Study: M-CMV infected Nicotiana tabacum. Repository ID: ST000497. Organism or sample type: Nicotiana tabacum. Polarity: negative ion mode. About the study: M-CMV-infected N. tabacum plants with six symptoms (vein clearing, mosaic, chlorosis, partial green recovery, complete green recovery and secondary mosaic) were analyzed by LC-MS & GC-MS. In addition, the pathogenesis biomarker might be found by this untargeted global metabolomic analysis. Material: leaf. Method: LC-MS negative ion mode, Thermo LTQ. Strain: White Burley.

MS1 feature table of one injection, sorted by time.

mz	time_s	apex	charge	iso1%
393.2	114	1.3e3	-	-
409.1	114	5.9e2	-	-
279.0	115	4.8e3	1	16
342.1	115	4.2e3	1	35
256.2	115	3.3e3	-	-
317.2	115	2.9e3	-	-
452.2	115	2.5e3	1	25
341.2	115	2.2e3	-	-
373.2	115	1.9e3	-	-
218.0	115	1.8e3	-	-
230.1	115	1.8e3	-	-
385.2	115	1.4e3	-	-
229.1	115	1.2e3	-	-
451.2	115	1.1e3	-	-
383.1	115	1.0e3	-	-
384.1	115	9.5e2	-	-
365.2	115	8.7e2	-	-
290.1	115	8.6e2	-	-
334.1	115	7.9e2	-	-
304.1	115	7.8e2	-	-
274.2	115	7.6e2	-	-
555.5	115	7.6e2	-	-
301.2	115	7.2e2	-	-
367.2	115	7.0e2	-	-
307.1	115	4.0e3	1	18
242.1	115	2.8e3	-	-
215.1	115	2.3e3	-	-
217.1	115	1.8e3	-	-
317.3	115	1.6e3	-	-
244.1	115	1.6e3	-	-
289.1	115	1.5e3	-	-
350.2	115	1.4e3	-	-
351.2	115	1.3e3	-	-
216.1	115	1.2e3	-	-
359.2	115	1.2e3	-	-
240.1	115	1.2e3	-	-
416.3	115	1.1e3	-	-
220.2	115	1.1e3	-	-
450.2	115	9.3e2	-	-
303.3	115	8.5e2	-	-
383.3	115	8.1e2	-	-
228.1	115	7.7e2	-	-
443.1	115	6.9e2	-	-
349.1	115	6.5e2	-	-
260.2	115	5.9e2	-	-
398.3	116	1.7e3	-	-
421.3	116	1.1e3	-	-
352.1	116	7.7e2	-	-
407.2	116	6.5e2	-	-
176.1	116	4.4e3	-	-
270.2	116	3.2e3	-	-
323.2	116	1.3e3	-	-
333.1	116	1.2e3	-	-
271.1	116	1.1e3	-	-
235.2	116	1.0e3	-	-
422.1	116	7.9e2	-	-
397.2	116	5.8e2	-	-
358.2	117	2.7e3	-	-
403.2	117	2.5e3	1	32
222.1	117	2.3e3	-	-
236.1	117	2.0e3	-	-
306.1	117	1.0e3	-	-
457.4	117	9.7e2	-	-
551.2	117	3.2e3	1	26
208.1	117	2.2e3	-	-
210.0	117	1.5e3	-	-
248.1	117	1.4e3	-	-
344.1	117	1.4e3	-	-
369.1	117	9.7e2	-	-
247.1	117	7.9e2	-	-
282.0	117	7.3e2	-	-
258.2	118	1.0e3	-	-
419.2	118	2.1e3	1	35
445.0	118	1.9e3	-	-
327.1	119	3.3e3	1	27
335.1	119	1.4e3	-	-
331.2	119	9.4e2	-	-
160.2	119	8.4e2	-	-
511.4	119	6.1e2	-	-
265.2	119	2.0e3	-	-
504.2	120	3.3e3	-	-
90.2	120	2.6e3	-	-
86.3	120	2.0e3	-	-
266.1	120	1.6e3	-	-
329.1	120	1.2e3	-	-
399.2	120	7.9e2	-	-
431.2	120	3.2e3	1	37
278.2	120	8.1e2	-	-
263.1	120	6.6e2	-	-
472.5	120	5.7e2	-	-
241.1	121	3.3e3	-	-
401.1	121	1.9e3	-	-
309.1	121	1.9e3	1	28
481.2	121	1.8e3	1	36
154.1	121	1.1e3	-	-
506.3	121	8.7e2	1	40
377.2	121	7.4e2	-	-
415.0	121	5.8e2	-	-
295.2	121	3.9e3	1	27
275.0	121	1.8e3	1	15
500.3	121	7.7e2	-	-
380.0	121	6.9e2	-	-
371.1	121	6.7e2	-	-
391.1	121	5.8e2	-	-
436.3	122	4.0e3	1	24
403.2	122	2.5e3	1	34
551.2	122	2.4e3	-	-
345.2	122	2.3e3	-	-
536.1	122	1.4e3	1	40
372.2	122	6.3e2	-	-
445.2	122	1.6e3	1	39
363.2	122	7.7e2	-	-
108.2	122	6.9e2	-	-
350.7	122	6.1e2	-	-
297.1	123	2.0e3	1	23
705.2	123	9.7e2	1	41
287.1	123	7.0e2	-	-
489.0	124	3.9e3	1	31
407.3	124	1.7e3	-	-
382.3	124	1.6e3	-	-
769.3	124	1.4e3	1	39
286.5	124	6.4e2	-	-
234.0	124	5.7e2	-	-
449.2	124	3.1e3	1	23
319.3	124	1.6e3	1	25
224.1	124	1.3e3	-	-
288.2	124	7.2e2	-	-
352.3	125	2.9e3	-	-
499.3	125	2.4e3	-	-
624.2	125	7.7e2	1	49
411.2	125	1.3e3	-	-
512.6	125	7.7e2	-	-
132.2	126	2.7e3	-	-
339.1	126	2.2e3	1	23
402.0	126	1.6e3	-	-
336.1	126	7.3e2	-	-
648.3	126	1.1e3	-	-
341.1	126	8.6e2	-	-
289.2	127	3.0e3	-	-
688.2	127	1.4e3	1	42
387.2	127	1.1e3	-	-
359.1	127	9.8e2	-	-
592.2	127	1.7e3	1	38
263.0	127	1.6e3	-	-
315.2	127	1.2e3	-	-
683.2	127	9.4e2	1	39
236.1	127	7.2e2	-	-
268.0	127	6.3e2	-	-
221.0	128	1.5e3	-	-
400.0	128	8.9e2	-	-
430.1	128	8.1e2	-	-
429.1	128	6.9e2	-	-
188.1	129	4.0e3	-	-
451.0	129	4.0e3	1	26
532.4	129	1.2e3	1	31
481.1	129	5.8e2	-	-
349.2	129	3.9e3	1	20
231.2	129	2.5e3	-	-
272.2	129	1.7e3	-	-
313.1	129	1.6e3	-	-
266.0	129	1.6e3	-	-
331.2	129	1.4e3	-	-
366.3	129	1.4e3	-	-
307.3	129	1.3e3	-	-
355.2	129	8.2e2	-	-
270.1	129	7.1e2	-	-
522.2	129	6.0e2	-	-
292.1	130	3.3e3	1	25
201.2	130	2.5e3	-	-
230.2	130	1.7e3	-	-
271.1	130	1.7e3	-	-
264.1	130	1.3e3	-	-
370.1	130	1.2e3	-	-
322.0	130	9.1e2	-	-
346.2	130	8.6e2	-	-
686.3	130	8.6e2	-	-
670.3	130	8.1e2	1	52
202.2	130	6.2e2	-	-
356.2	130	6.2e2	-	-
516.4	130	5.9e2	-	-
244.1	130	4.0e3	-	-
90.3	130	3.9e3	-	-
246.2	130	2.0e3	-	-
388.1	130	1.9e3	-	-
302.0	130	1.8e3	-	-
258.2	130	1.7e3	-	-
499.3	130	1.5e3	-	-
872.8	130	1.3e3	-	-
620.6	130	1.3e3	-	-
472.2	130	1.1e3	-	-
381.2	130	9.7e2	-	-
321.1	130	9.3e2	-	-
425.3	130	8.5e2	-	-
856.4	130	7.0e2	-	-
911.6	130	7.0e2	-	-
517.1	130	6.9e2	-	-
438.2	130	3.7e3	-	-
414.4	130	3.1e3	-	-
308.0	130	2.9e3	-	-
222.2	130	2.3e3	-	-
895.3	130	2.3e3	-	-
454.0	130	2.1e3	-	-
248.1	130	1.8e3	-	-
446.2	130	1.8e3	1	34
261.2	130	1.4e3	-	-
265.2	130	1.3e3	-	-
252.2	130	1.2e3	-	-
106.1	130	1.1e3	-	-
278.1	130	9.8e2	-	-
553.2	130	9.6e2	-	-
858.3	130	9.3e2	-	-
668.4	130	8.6e2	-	-
622.5	130	8.5e2	-	-
240.1	130	8.3e2	-	-
319.4	130	7.9e2	-	-
262.2	130	7.9e2	-	-
383.2	130	7.7e2	-	-
395.2	130	7.4e2	-	-
477.3	130	6.6e2	-	-
619.2	130	5.8e2	-	-
412.1	131	2.2e3	1	44
251.2	131	1.4e3	-	-
220.2	131	1.1e3	-	-
384.2	131	9.0e2	-	-
437.3	131	7.5e2	-	-
376.2	131	7.3e2	-	-
396.3	131	7.3e2	-	-
410.2	131	7.2e2	-	-
391.8	131	6.8e2	-	-
549.3	131	6.7e2	-	-
324.2	131	6.3e2	-	-
405.2	131	6.2e2	-	-
379.4	131	6.0e2	-	-
250.9	131	1.8e3	-	-
311.1	131	1.4e3	-	-
182.3	131	1.1e3	-	-
335.2	131	1.1e3	-	-
373.3	131	9.6e2	-	-
450.3	131	8.8e2	-	-
434.2	131	7.6e2	-	-
409.2	131	7.0e2	-	-
386.4	132	1.3e3	-	-
287.2	132	6.5e2	-	-
485.5	132	6.2e2	-	-
314.1	132	6.2e2	-	-
423.2	132	1.4e3	-	-
288.3	132	1.3e3	-	-
689.4	132	6.7e2	-	-
86.3	133	1.6e3	-	-
357.1	133	1.3e3	-	-
546.8	133	8.7e2	-	-
247.1	133	1.8e3	-	-
605.1	133	8.3e2	-	-
160.3	134	1.5e3	-	-
438.2	134	9.6e2	-	-
798.4	134	9.0e2	1	35
267.1	134	8.6e2	-	-
449.3	134	6.9e2	-	-
288.9	134	4.6e3	-	-
245.0	134	4.1e3	-	-
365.2	134	5.9e2	-	-
98.1	135	2.7e3	-	-
268.1	135	1.7e3	-	-
307.2	135	3.3e3	-	-
389.2	135	8.2e2	-	-
351.2	136	4.7e3	-	-
417.3	136	1.6e3	1	28
250.2	136	1.2e3	-	-
368.2	136	2.2e3	-	-
461.3	136	1.4e3	1	47
433.2	136	1.1e3	-	-
315.1	136	1.1e3	-	-
363.3	136	8.1e2	-	-
569.2	136	6.0e2	-	-
401.1	136	5.7e2	-	-
398.9	137	2.5e3	-	-
421.1	137	2.4e3	1	26
399.9	137	1.3e3	-	-
407.3	137	1.2e3	1	35
259.0	137	1.1e3	-	-
420.4	137	9.9e2	-	-
523.3	137	9.7e2	-	-
592.3	137	8.6e2	-	-
350.2	137	8.6e2	-	-
317.3	137	8.3e2	-	-
398.1	137	6.3e2	-	-
111.1	137	2.5e3	-	-
420.9	137	2.4e3	-	-
218.1	137	1.4e3	-	-
431.1	137	1.0e3	-	-
415.2	137	9.8e2	-	-
388.3	137	8.2e2	-	-
321.3	138	1.6e3	-	-
385.2	138	1.1e3	-	-
335.4	138	9.6e2	-	-
330.2	138	6.4e2	-	-
487.2	138	6.2e2	-	-
196.0	138	5.9e2	-	-
215.1	138	2.5e3	1	19
455.2	138	1.1e3	1	35
493.2	138	5.8e2	-	-
393.1	139	1.5e3	1	33
250.5	139	1.6e3	-	-
491.1	139	1.1e3	1	33
333.2	139	6.8e2	-	-
784.3	140	1.8e3	1	46
539.3	140	1.7e3	1	35
363.2	140	1.2e3	-	-
361.2	140	1.1e3	-	-
570.5	140	1.1e3	-	-
268.1	140	7.9e2	-	-
375.1	140	7.6e2	-	-
629.5	140	6.0e2	-	-
417.2	140	1.7e3	1	44
462.2	140	8.5e2	-	-
597.1	140	8.2e2	-	-
521.4	140	6.3e2	-	-
265.2	141	3.1e3	-	-
479.2	141	1.6e3	1	41
605.2	141	1.2e3	-	-
272.2	141	7.1e2	-	-
364.4	141	6.3e2	-	-
450.2	141	2.0e3	-	-
258.5	141	5.8e2	-	-
358.3	141	5.7e2	-	-
526.1	142	2.5e3	1	36
377.2	142	8.7e2	-	-
706.2	143	7.9e2	1	45
430.7	143	6.8e2	-	-
567.4	143	6.6e2	1	46
554.2	143	6.6e2	-	-
146.0	143	4.9e3	-	-
350.2	143	3.4e3	-	-
356.2	143	2.7e3	1	34
419.2	143	1.8e3	-	-
371.2	143	1.4e3	1	38
390.1	143	1.2e3	-	-
405.2	143	1.1e3	-	-
414.1	143	7.3e2	-	-
404.2	144	1.0e3	-	-
446.4	144	6.0e2	-	-
359.1	144	2.4e3	1	27
386.1	144	2.0e3	-	-
323.1	144	1.6e3	-	-
362.2	144	1.1e3	-	-
345.1	144	9.0e2	-	-
400.1	145	1.4e3	-	-
660.8	145	1.3e3	1	25
433.2	145	1.1e3	-	-
251.2	145	8.2e2	-	-
383.1	145	7.9e2	-	-
636.3	145	7.8e2	1	66
335.2	145	6.5e2	-	-
399.2	145	6.5e2	-	-
437.1	145	7.3e2	-	-
441.3	146	1.5e3	1	27
819.0	146	2.5e3	1	68
486.2	146	1.5e3	-	-
221.1	146	1.5e3	-	-
436.1	146	1.1e3	-	-
464.3	146	6.5e2	-	-
367.1	147	3.0e3	1	23
409.0	147	1.2e3	-	-
387.2	147	9.9e2	-	-
775.5	147	6.2e2	1	64
239.0	147	2.6e3	-	-
509.3	147	1.7e3	-	-
160.4	147	1.3e3	-	-
277.2	147	1.1e3	-	-
194.3	147	9.5e2	-	-
403.2	148	1.6e3	-	-
206.2	148	1.3e3	-	-
263.2	148	1.3e3	-	-
537.3	148	1.2e3	1	31
235.2	148	1.2e3	-	-
471.2	148	9.2e2	-	-
344.2	148	8.0e2	-	-
258.2	148	7.2e2	-	-
719.3	148	6.7e2	-	-
484.1	148	6.5e2	-	-
593.4	148	6.0e2	-	-
533.2	148	1.2e3	1	32
431.3	148	1.2e3	-	-
547.1	148	1.0e3	-	-
261.1	148	9.7e2	-	-
518.4	148	8.7e2	-	-
397.2	149	1.2e3	-	-
528.2	149	6.9e2	-	-
341.1	149	6.5e2	-	-
548.1	149	6.4e2	-	-
527.0	149	7.2e2	-	-
414.2	149	6.2e2	-	-
593.2	149	5.7e2	-	-
350.6	150	4.7e3	-	-
417.3	150	1.9e3	-	-
484.8	150	1.0e3	-	-
529.1	150	7.1e2	-	-
190.2	150	1.1e3	-	-
373.2	150	9.8e2	-	-
456.5	150	5.6e2	-	-
